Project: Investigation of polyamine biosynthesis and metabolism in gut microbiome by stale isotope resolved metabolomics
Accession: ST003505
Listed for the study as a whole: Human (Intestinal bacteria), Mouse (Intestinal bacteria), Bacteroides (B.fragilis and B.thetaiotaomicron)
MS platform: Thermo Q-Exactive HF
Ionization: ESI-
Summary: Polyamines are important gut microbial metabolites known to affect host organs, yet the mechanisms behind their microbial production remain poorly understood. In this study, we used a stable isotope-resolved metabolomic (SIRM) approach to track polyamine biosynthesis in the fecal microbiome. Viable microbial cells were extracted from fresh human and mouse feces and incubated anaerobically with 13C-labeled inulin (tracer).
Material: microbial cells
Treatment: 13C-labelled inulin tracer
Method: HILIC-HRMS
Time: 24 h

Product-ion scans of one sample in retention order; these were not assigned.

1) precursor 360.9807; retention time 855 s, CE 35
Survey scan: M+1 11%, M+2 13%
| m/z | rel. int. |
|---|---|
| 128.0329 | 999 |
| 112.9349 | 888 |
| 86.0225 | 361 |
| 144.9068 | 329 |
| 215.0649 | 295 |
| 171.0751 | 253 |
| 360.9811 | 187 |
| 231.9388 | 181 |
| 80.9629 | 145 |
| 79.9550 | 100 |
| 169.0595 | 79 |
| 64.9504 | 65 |
| 281.0242 | 60 |
| 127.0853 | 57 |
| 153.0644 | 53 |
| 197.0539 | 40 |
| 249.0522 | 39 |
| 203.0471 | 38 |
| 254.9826 | 37 |
| 129.0361 | 33 |
| 167.9769 | 31 |
| 216.0684 | 27 |
| 297.0207 | 27 |
| 80.9451 | 25 |
| 74.0047 | 23 |

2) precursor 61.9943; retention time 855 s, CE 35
| m/z | rel. int. |
|---|---|
| 60.9911 | 999 |
| 61.9863 | 577 |

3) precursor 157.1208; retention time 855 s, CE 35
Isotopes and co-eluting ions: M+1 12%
| m/z | rel. int. |
|---|---|
| 157.1209 | 999 |
| 90.9689 | 42 |
| 113.0583 | 13 |
| 97.0635 | 12 |
| 78.9568 | 11 |
| 112.9513 | 6 |

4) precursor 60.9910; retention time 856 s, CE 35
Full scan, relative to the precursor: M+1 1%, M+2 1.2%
| m/z | rel. int. |
|---|---|
| 60.9911 | 999 |

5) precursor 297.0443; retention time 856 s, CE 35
| m/z | rel. int. |
|---|---|
| 297.0444 | 999 |
| 149.0070 | 963 |
| 264.9820 | 510 |
| 281.0133 | 306 |
| 282.9919 | 104 |
| 265.9820 | 99 |
| 150.0064 | 75 |
| 223.0255 | 52 |
| 282.0142 | 52 |
| 92.9990 | 37 |
| 74.9885 | 30 |

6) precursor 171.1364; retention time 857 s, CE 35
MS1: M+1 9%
| m/z | rel. int. |
|---|---|
| 171.1365 | 999 |
| 127.0740 | 88 |
| 88.9679 | 31 |
| 99.9233 | 20 |
| 78.9565 | 6 |
| 80.9628 | 6 |
| 128.0330 | 6 |
| 90.9831 | 5 |

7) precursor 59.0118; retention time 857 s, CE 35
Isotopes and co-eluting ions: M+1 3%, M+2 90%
| m/z | rel. int. |
|---|---|
| 59.0118 | 999 |
| 57.9735 | 8 |

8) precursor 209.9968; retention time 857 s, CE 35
| m/z | rel. int. |
|---|---|
| 68.9935 | 999 |
| 166.0518 | 726 |
| 112.9349 | 688 |
| 166.9909 | 596 |
| 121.0269 | 476 |
| 138.9850 | 253 |
| 170.9852 | 235 |
| 80.9628 | 217 |
| 122.0220 | 151 |
| 104.9935 | 140 |
| 86.0587 | 126 |
| 196.9575 | 112 |
| 62.0950 | 103 |

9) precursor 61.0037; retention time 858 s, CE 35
| m/z | rel. int. |
|---|---|
| 60.9910 | 999 |

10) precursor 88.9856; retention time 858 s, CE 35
| m/z | rel. int. |
|---|---|
| 60.9911 | 999 |
| 88.9858 | 784 |
| 85.1178 | 64 |

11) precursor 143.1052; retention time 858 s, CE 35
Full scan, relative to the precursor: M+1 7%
| m/z | rel. int. |
|---|---|
| 143.1053 | 999 |
| 99.9232 | 46 |
| 78.9975 | 27 |
| 99.0427 | 7 |
| 115.0369 | 7 |

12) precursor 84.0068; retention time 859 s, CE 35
| m/z | rel. int. |
|---|---|
| 78.8562 | 999 |

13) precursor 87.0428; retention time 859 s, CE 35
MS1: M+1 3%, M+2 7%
| m/z | rel. int. |
|---|---|
| 87.0428 | 999 |
| 85.9974 | 32 |
| 87.0063 | 9 |

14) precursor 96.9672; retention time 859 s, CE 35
| m/z | rel. int. |
|---|---|
| 78.9568 | 999 |
| 96.9673 | 202 |

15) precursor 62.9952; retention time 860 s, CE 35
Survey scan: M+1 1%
| m/z | rel. int. |
|---|---|
| 61.9863 | 999 |
| 62.9952 | 78 |
| 62.9833 | 10 |

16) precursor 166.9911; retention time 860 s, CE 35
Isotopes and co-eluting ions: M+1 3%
| m/z | rel. int. |
|---|---|
| 68.9936 | 999 |
| 166.9911 | 57 |

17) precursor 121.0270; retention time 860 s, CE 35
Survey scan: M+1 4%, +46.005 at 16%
| m/z | rel. int. |
|---|---|
| 93.0322 | 999 |
| 121.0271 | 392 |
| 94.0355 | 51 |

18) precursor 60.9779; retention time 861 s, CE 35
| m/z | rel. int. |
|---|---|
| 60.9911 | 999 |

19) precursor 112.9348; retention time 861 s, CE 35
| m/z | rel. int. |
|---|---|
| 112.9348 | 999 |
| 68.9936 | 633 |
| 79.9551 | 92 |
| 71.0479 | 24 |
| 57.0324 | 20 |

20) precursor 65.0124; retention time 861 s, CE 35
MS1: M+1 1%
| m/z | rel. int. |
|---|---|
| 65.0124 | 999 |
| 63.9905 | 12 |
| 64.0046 | 11 |

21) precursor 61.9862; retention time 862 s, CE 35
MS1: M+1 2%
| m/z | rel. int. |
|---|---|
| 60.9911 | 999 |
| 61.9863 | 666 |

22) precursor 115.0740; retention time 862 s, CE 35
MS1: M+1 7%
| m/z | rel. int. |
|---|---|
| 115.0740 | 999 |
| 83.0116 | 242 |
| 71.0116 | 182 |
| 59.0118 | 14 |
| 84.0150 | 10 |
| 71.0478 | 8 |
| 96.9776 | 6 |
| 110.8782 | 6 |

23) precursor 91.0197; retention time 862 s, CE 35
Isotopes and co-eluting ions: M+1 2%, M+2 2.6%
| m/z | rel. int. |
|---|---|
| 74.9885 | 999 |
| 91.0197 | 265 |
| 59.9652 | 45 |
| 75.9601 | 37 |
| 75.9882 | 23 |

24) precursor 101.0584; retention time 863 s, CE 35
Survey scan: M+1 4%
| m/z | rel. int. |
|---|---|
| 101.0584 | 999 |
| 56.9937 | 76 |
| 60.9910 | 25 |
| 61.9861 | 11 |

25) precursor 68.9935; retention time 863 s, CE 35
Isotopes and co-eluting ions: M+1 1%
| m/z | rel. int. |
|---|---|
| 68.9936 | 999 |
| 68.0121 | 8 |

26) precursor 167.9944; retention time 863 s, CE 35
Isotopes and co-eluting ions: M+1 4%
| m/z | rel. int. |
|---|---|
| 68.9936 | 999 |
| 69.9969 | 30 |

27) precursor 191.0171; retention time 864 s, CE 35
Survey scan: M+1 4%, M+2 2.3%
| m/z | rel. int. |
|---|---|
| 111.0064 | 999 |
| 87.0065 | 430 |
| 85.0272 | 290 |
| 191.0172 | 139 |
| 129.0170 | 76 |
| 112.0098 | 67 |
| 73.0273 | 57 |
| 57.0326 | 52 |
| 75.0430 | 40 |
| 120.0432 | 30 |
| 88.0098 | 26 |
| 121.0270 | 26 |
| 173.0068 | 22 |
| 147.0062 | 20 |

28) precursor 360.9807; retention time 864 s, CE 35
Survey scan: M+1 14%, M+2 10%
| m/z | rel. int. |
|---|---|
| 128.0328 | 999 |
| 112.9348 | 937 |
| 86.0224 | 368 |
| 144.9069 | 346 |
| 215.0648 | 313 |
| 171.0749 | 274 |
| 360.9808 | 213 |
| 231.9390 | 186 |
| 80.9629 | 141 |
| 79.9551 | 128 |
| 169.0593 | 85 |
| 281.0235 | 74 |
| 127.0852 | 58 |
| 153.0643 | 57 |
| 254.9833 | 49 |
| 64.9502 | 46 |
| 197.0546 | 42 |
| 203.0473 | 36 |
| 249.0521 | 27 |
| 96.9672 | 27 |
| 167.9774 | 27 |
| 120.0099 | 24 |
| 129.0370 | 21 |

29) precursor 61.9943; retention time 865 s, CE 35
| m/z | rel. int. |
|---|---|
| 60.9911 | 999 |
| 61.9863 | 473 |

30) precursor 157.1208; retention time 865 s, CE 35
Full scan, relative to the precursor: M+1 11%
| m/z | rel. int. |
|---|---|
| 157.1209 | 999 |
| 90.9691 | 50 |
| 97.0636 | 16 |
| 78.9567 | 7 |
| 113.0583 | 6 |

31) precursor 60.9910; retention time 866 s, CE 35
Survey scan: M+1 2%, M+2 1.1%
| m/z | rel. int. |
|---|---|
| 60.9911 | 999 |

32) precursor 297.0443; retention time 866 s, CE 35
| m/z | rel. int. |
|---|---|
| 297.0446 | 999 |
| 149.0071 | 984 |
| 264.9821 | 565 |
| 281.0132 | 252 |
| 282.9922 | 112 |
| 265.9822 | 108 |
| 150.0071 | 75 |
| 282.0139 | 72 |
| 223.0253 | 54 |
| 92.9991 | 47 |
| 74.9884 | 37 |

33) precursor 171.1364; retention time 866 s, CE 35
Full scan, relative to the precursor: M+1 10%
| m/z | rel. int. |
|---|---|
| 171.1365 | 999 |
| 127.0741 | 89 |
| 96.9577 | 14 |
| 78.9566 | 14 |
| 99.9233 | 13 |

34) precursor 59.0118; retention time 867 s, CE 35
| m/z | rel. int. |
|---|---|
| 59.0118 | 999 |
| 57.9737 | 8 |

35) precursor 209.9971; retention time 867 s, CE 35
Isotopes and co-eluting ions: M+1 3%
| m/z | rel. int. |
|---|---|
| 80.9629 | 999 |
| 68.9935 | 745 |
| 112.9349 | 537 |
| 166.0520 | 396 |
| 166.9918 | 316 |
| 121.0270 | 260 |
| 85.0273 | 227 |
| 104.9933 | 209 |
| 138.9851 | 203 |
| 122.0227 | 165 |
| 88.9858 | 105 |
| 142.9898 | 93 |
| 170.9856 | 75 |
| 78.9568 | 64 |
| 141.0255 | 55 |
| 203.9186 | 53 |
| 136.9598 | 52 |
| 137.9883 | 50 |
| 189.9887 | 48 |
| 53.9681 | 37 |

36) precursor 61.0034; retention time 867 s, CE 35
| m/z | rel. int. |
|---|---|
| 60.9910 | 999 |

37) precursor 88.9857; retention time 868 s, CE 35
| m/z | rel. int. |
|---|---|
| 60.9911 | 999 |
| 88.9857 | 647 |
| 59.0118 | 40 |
| 73.9607 | 39 |
| 73.0093 | 38 |
| 59.9213 | 33 |

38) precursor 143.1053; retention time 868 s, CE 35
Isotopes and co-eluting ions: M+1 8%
| m/z | rel. int. |
|---|---|
| 143.1053 | 999 |
| 99.9234 | 38 |
| 78.9977 | 21 |
| 99.0428 | 19 |
| 59.0116 | 6 |
| 79.9553 | 6 |
| 83.0116 | 5 |
| 68.9960 | 5 |

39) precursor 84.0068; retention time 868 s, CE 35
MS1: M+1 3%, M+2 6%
| m/z | rel. int. |
|---|---|
| 70.8858 | 999 |
| 54.0520 | 939 |
| 55.3686 | 754 |

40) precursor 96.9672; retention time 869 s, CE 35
| m/z | rel. int. |
|---|---|
| 78.9568 | 999 |
| 96.9673 | 209 |

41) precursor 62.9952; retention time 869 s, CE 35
| m/z | rel. int. |
|---|---|
| 61.9863 | 999 |
| 62.9952 | 78 |

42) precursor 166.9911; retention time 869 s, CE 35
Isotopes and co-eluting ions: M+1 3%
| m/z | rel. int. |
|---|---|
| 68.9936 | 999 |
| 166.9911 | 60 |

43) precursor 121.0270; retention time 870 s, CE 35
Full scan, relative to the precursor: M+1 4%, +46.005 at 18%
| m/z | rel. int. |
|---|---|
| 93.0323 | 999 |
| 121.0271 | 387 |
| 94.0356 | 70 |

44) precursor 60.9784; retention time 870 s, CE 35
| m/z | rel. int. |
|---|---|
| 60.9911 | 999 |

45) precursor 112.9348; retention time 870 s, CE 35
| m/z | rel. int. |
|---|---|
| 112.9349 | 999 |
| 68.9936 | 588 |
| 79.9551 | 95 |

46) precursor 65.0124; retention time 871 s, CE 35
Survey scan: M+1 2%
| m/z | rel. int. |
|---|---|
| 65.0124 | 999 |
| 63.9904 | 12 |
| 64.0046 | 11 |

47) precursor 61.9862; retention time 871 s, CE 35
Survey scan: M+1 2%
| m/z | rel. int. |
|---|---|
| 61.9863 | 999 |
| 50.0479 | 12 |
| 57.9811 | 11 |

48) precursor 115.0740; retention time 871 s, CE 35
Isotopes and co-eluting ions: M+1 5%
| m/z | rel. int. |
|---|---|
| 115.0740 | 999 |
| 83.0115 | 200 |
| 71.0117 | 184 |
| 59.0118 | 10 |
| 65.0353 | 6 |

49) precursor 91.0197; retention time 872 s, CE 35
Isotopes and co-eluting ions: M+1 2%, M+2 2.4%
| m/z | rel. int. |
|---|---|
| 74.9886 | 999 |
| 91.0198 | 268 |
| 75.9882 | 50 |
| 59.9652 | 47 |
| 75.9600 | 36 |

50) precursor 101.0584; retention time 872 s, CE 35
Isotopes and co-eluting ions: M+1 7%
| m/z | rel. int. |
|---|---|
| 101.0585 | 999 |
| 56.9938 | 86 |
| 60.9909 | 34 |
| 61.9862 | 10 |

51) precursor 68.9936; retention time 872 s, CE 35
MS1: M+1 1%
| m/z | rel. int. |
|---|---|
| 68.9936 | 999 |
| 68.0120 | 10 |
